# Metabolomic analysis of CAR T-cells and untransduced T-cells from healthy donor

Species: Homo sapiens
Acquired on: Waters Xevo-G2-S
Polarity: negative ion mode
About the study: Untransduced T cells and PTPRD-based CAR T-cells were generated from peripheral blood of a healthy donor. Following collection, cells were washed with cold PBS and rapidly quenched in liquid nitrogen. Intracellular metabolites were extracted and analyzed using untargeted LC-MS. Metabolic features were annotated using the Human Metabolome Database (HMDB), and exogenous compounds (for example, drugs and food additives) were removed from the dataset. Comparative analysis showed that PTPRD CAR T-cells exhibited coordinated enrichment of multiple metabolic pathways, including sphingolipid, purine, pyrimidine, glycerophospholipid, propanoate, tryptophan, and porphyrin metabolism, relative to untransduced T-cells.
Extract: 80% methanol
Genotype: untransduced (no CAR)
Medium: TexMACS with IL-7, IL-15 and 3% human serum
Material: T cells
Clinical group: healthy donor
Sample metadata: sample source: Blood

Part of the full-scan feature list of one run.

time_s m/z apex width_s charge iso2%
580 576.113 1.4e4 4 - -
580 530.109 1.3e4 5 - -
580 456.103 1.3e4 4 - -
580 344.113 1.1e4 3 - -
580 468.137 1.0e4 4 - -
580 582.131 9.9e3 5 - -
580 644.104 9.5e3 5 - -
580 198.192 9.5e3 3 - -
580 524.093 7.6e3 3 - -
580 410.103 7.2e3 4 - -
580 650.124 7.0e3 5 - -
580 356.169 6.9e3 4 - -
580 241.151 6.8e3 4 - -
580 592.084 6.0e3 4 - -
580 341.120 5.7e3 101 - -
580 712.092 5.2e3 4 - -
580 598.099 4.9e3 5 - -
580 848.945 4.7e3 3 - -
580 268.201 4.5e3 4 - -
580 227.136 4.4e3 6 - -
580 183.145 4.0e3 4 - -
580 660.073 3.9e3 4 - -
580 229.153 3.7e3 10 - -
581 508.125 2.2e4 5 - -
581 417.227 1.4e4 5 - -
581 421.214 8.3e3 6 - -
581 439.212 3.8e3 5 - -
582 205.949 3.1e4 4 - -
582 207.945 2.3e4 4 - -
582 258.988 1.5e4 6 - -
582 255.097 1.0e4 52 - -
583 256.989 1.4e4 5 - -
583 199.140 4.7e3 14 - -
583 399.299 4.1e3 7 - -
584 221.089 2.4e4 4 - -
584 715.435 1.2e4 5 - -
584 289.078 1.2e4 7 - -
584 1255.180 4.1e3 3 - -
585 211.042 1.5e4 4 - -
585 353.209 4.3e3 13 - -
585 199.082 3.8e3 5 - -
585 327.190 3.7e3 11 - -
586 529.965 4.4e3 74 - -
588 287.048 3.8e3 31 - -
589 392.315 4.0e3 4 - -
590 287.158 4.5e3 7 - -
590 232.930 4.1e3 11 - -
591 235.932 5.1e3 120 - -
591 513.288 4.4e3 27 - -
592 421.210 4.1e3 7 - -
593 213.156 5.0e3 6 - -
594 512.285 1.3e4 43 - -
594 211.043 7.4e3 4 - -
594 154.953 6.5e3 7 - -
595 173.124 2.1e4 5 1 -
597 195.074 5.2e3 5 - -
598 255.083 2.9e4 5 - -
598 269.147 5.6e3 5 - -
598 211.140 4.4e3 14 - -
598 227.136 4.0e3 9 - -
598 521.165 3.8e3 70 - -
600 372.913 2.6e4 4 - -
600 570.864 2.1e4 4 - -
600 121.034 2.0e4 4 - -
600 150.954 1.8e4 6 - -
600 191.952 1.7e4 4 - -
600 180.921 1.5e4 6 - -
600 147.003 1.3e4 4 - -
600 136.939 1.1e4 6 - -
600 308.915 9.6e3 4 - -
600 340.214 7.8e3 20 - -
600 293.187 5.9e3 7 - -
600 172.965 5.5e3 9 - -
600 278.922 5.2e3 7 - -
600 418.906 4.2e3 7 - -
600 455.161 4.1e3 4 - -
600 441.142 3.9e3 20 - -
600 161.987 3.8e3 6 - -
600 341.206 3.8e3 14 - -
601 513.291 3.8e3 14 - -
602 511.174 1.1e4 5 - -
602 304.093 6.4e3 11 - -
602 254.935 5.0e3 10 - -
602 373.196 4.9e3 7 - -
603 237.102 1.1e4 14 - -
603 327.191 9.3e3 6 - -
603 197.161 7.5e3 7 - -
603 134.871 6.3e3 11 - -
604 625.955 8.5e3 378 - -
604 132.874 5.8e3 9 - -
606 242.183 6.9e3 12 - -
607 269.147 5.0e3 5 - -
608 301.175 8.2e3 5 - -
608 685.220 6.6e3 12 1 -
608 323.162 5.5e3 8 - -
609 357.234 8.1e3 9 - -
610 211.042 7.7e3 4 - -
610 460.869 4.0e3 14 - -
611 322.902 3.7e3 29 - -
612 254.938 4.5e3 20 - -
